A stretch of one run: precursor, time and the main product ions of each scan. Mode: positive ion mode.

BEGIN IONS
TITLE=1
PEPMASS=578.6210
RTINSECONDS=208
70.066 27
98.060 19
110.071 44
126.054 31
141.101 100
156.075 82
167.116 17
169.096 91
195.112 26
227.102 22
255.145 17
266.148 16
267.108 13
298.139 55
366.176 14
369.215 11
378.138 10
395.190 23
396.151 23
397.209 18
466.270 15
488.229 10
490.241 12
494.260 17
495.221 21
513.229 11
522.925 13
554.945 11
END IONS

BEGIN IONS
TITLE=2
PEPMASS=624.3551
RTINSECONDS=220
393.970 2
475.991 2
477.989 4
540.005 11
558.016 4
622.029 100
END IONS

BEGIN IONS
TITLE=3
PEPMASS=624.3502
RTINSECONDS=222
393.970 2
475.993 2
477.988 4
540.005 11
558.015 4
622.028 100
END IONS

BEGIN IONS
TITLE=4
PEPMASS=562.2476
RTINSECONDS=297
85.028 17
107.085 15
119.084 10
121.100 9
135.115 14
184.074 9
201.003 10
203.020 15
219.015 14
237.026 17
261.027 50
271.236 7
279.039 100
280.041 10
305.053 8
307.035 9
317.052 8
321.048 23
323.064 7
333.042 7
377.075 8
393.070 33
405.069 26
406.068 10
426.123 9
467.107 28
468.109 11
489.253 15
END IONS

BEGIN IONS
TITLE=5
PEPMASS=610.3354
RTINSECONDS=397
109.101 3
133.097 3
158.079 5
184.072 6
220.038 11
263.234 2
337.273 100
338.277 26
339.281 5
607.348 3
END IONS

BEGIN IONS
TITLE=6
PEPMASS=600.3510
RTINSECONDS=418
106.065 4
122.059 61
123.061 4
124.077 8
134.060 9
140.068 16
152.070 34
170.080 16
184.074 17
188.091 100
189.094 4
202.022 6
206.102 12
220.035 41
276.063 33
277.067 5
306.075 4
339.292 9
438.295 4
439.309 4
498.296 6
499.295 6
516.309 90
517.314 30
518.317 11
546.325 14
547.322 6
564.330 10
END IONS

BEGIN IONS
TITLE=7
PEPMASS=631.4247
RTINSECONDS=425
104.108 4
184.073 8
188.093 7
317.178 24
318.180 5
333.205 8
335.189 100
336.194 22
337.195 4
339.173 3
353.199 52
354.201 10
544.342 4
546.321 4
END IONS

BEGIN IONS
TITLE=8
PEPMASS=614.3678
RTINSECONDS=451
122.060 17
140.069 31
158.080 52
176.091 21
184.069 12
220.037 14
294.073 12
319.224 29
341.305 100
342.308 22
343.307 6
542.319 11
543.320 4
548.340 6
560.334 27
561.338 13
611.408 5
END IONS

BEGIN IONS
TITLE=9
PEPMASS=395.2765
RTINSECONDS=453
184.076 11
395.277 100
END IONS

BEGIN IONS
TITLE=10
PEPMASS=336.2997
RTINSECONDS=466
126.066 11
139.071 8
140.076 4
184.076 4
266.281 6
336.301 100
END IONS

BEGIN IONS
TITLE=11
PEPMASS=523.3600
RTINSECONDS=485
104.105 8
184.072 48
185.079 7
321.234 5
377.268 7
521.298 5
521.349 30
523.361 100
END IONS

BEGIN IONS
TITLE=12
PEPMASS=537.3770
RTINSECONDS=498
137.044 3
184.073 12
217.138 2
239.124 2
321.240 5
322.242 3
377.267 6
535.360 16
537.377 100
END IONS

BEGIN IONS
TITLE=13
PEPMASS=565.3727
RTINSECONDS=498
184.073 15
209.077 4
267.120 3
282.276 10
299.304 4
309.326 4
310.309 8
321.231 4
563.357 100
565.370 78
END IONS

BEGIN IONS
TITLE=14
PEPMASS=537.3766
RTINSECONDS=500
184.074 21
185.072 4
321.239 4
335.215 6
339.290 4
377.270 4
534.346 4
535.361 34
537.376 100
END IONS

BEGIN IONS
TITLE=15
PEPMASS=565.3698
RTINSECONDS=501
184.071 14
282.277 11
310.307 10
311.312 3
327.334 3
563.365 11
565.370 100
END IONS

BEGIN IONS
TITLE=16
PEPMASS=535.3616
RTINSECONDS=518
145.085 17
184.073 8
533.341 12
535.361 100
END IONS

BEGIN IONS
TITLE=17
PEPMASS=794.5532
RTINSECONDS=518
109.098 4
111.114 2
155.104 2
184.072 100
185.076 10
186.077 2
259.206 3
277.211 4
310.309 2
341.306 7
351.253 3
495.405 33
496.408 13
535.439 8
536.442 6
606.546 3
617.513 27
618.415 3
618.522 13
635.528 11
636.426 4
636.526 6
758.528 3
774.563 3
791.512 4
792.513 5
792.567 9
794.544 3
END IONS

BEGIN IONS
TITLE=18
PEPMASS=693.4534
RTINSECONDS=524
184.072 57
185.074 6
395.207 9
519.371 6
690.429 7
690.465 9
691.443 73
693.454 100
END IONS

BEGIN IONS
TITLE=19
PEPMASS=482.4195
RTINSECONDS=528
85.028 35
144.097 7
184.072 12
423.346 7
479.334 14
480.339 8
482.420 100
END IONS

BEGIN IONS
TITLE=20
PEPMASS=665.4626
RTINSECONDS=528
184.073 17
367.203 6
505.351 12
517.341 6
519.370 7
662.429 13
663.414 41
663.444 38
665.460 100
END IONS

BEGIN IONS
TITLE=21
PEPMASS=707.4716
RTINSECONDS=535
184.072 14
189.111 1
227.130 2
321.237 4
335.214 2
351.212 1
407.242 2
409.217 9
410.223 2
505.351 2
517.365 2
519.363 7
547.362 5
548.358 2
704.473 7
705.465 42
705.492 45
707.474 100
END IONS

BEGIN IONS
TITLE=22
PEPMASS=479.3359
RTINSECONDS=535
85.029 21
125.062 7
144.098 9
173.133 4
184.072 11
321.243 6
479.337 100
END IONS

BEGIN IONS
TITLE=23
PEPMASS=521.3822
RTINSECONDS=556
184.072 54
319.228 7
375.250 5
519.364 36
521.384 100
END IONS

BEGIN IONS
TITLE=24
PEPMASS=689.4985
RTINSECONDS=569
184.071 12
321.242 3
335.219 4
337.233 4
339.292 4
391.247 3
407.244 2
409.246 2
686.449 8
686.956 5
687.472 27
689.496 100
END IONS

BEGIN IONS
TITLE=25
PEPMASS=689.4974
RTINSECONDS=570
184.073 5
209.078 1
321.242 2
335.219 6
336.222 1
337.234 3
337.277 1
339.263 1
359.251 1
391.245 3
392.250 1
393.229 1
393.259 2
435.192 1
503.331 2
505.344 1
519.364 1
545.386 1
686.469 5
686.937 1
687.479 19
689.497 100
END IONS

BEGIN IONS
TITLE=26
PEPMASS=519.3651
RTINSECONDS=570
124.997 3
181.083 4
184.073 34
201.147 6
321.242 7
322.240 3
324.266 8
517.348 12
519.365 100
END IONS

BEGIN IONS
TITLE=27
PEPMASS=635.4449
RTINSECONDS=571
184.073 6
319.223 2
321.235 2
329.248 2
337.182 2
353.191 2
503.372 3
632.438 3
633.148 100
633.434 34
635.445 32
END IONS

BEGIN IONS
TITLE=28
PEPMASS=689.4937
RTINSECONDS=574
184.072 23
333.201 3
335.217 8
336.219 3
351.215 2
389.236 2
391.249 2
543.370 2
686.470 3
687.481 34
689.497 100
END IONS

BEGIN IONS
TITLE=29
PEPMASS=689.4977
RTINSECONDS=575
125.001 1
184.071 19
211.090 1
319.213 2
335.218 4
339.287 2
351.207 1
353.230 2
377.261 2
391.241 2
393.260 2
686.460 2
687.476 25
689.498 100
END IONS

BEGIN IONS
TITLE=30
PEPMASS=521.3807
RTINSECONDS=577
184.072 22
201.145 3
321.239 4
519.362 5
521.380 100
END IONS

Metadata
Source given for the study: food metagenome
MS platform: maXis
Method: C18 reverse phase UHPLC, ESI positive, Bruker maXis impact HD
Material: Beef_steaks_and_meat_cooked
Extract: ethanol-water (19:1)
Setting: solid material, frozen
Dataset: GFOP - Food - Beverage - Data set 1
Keywords: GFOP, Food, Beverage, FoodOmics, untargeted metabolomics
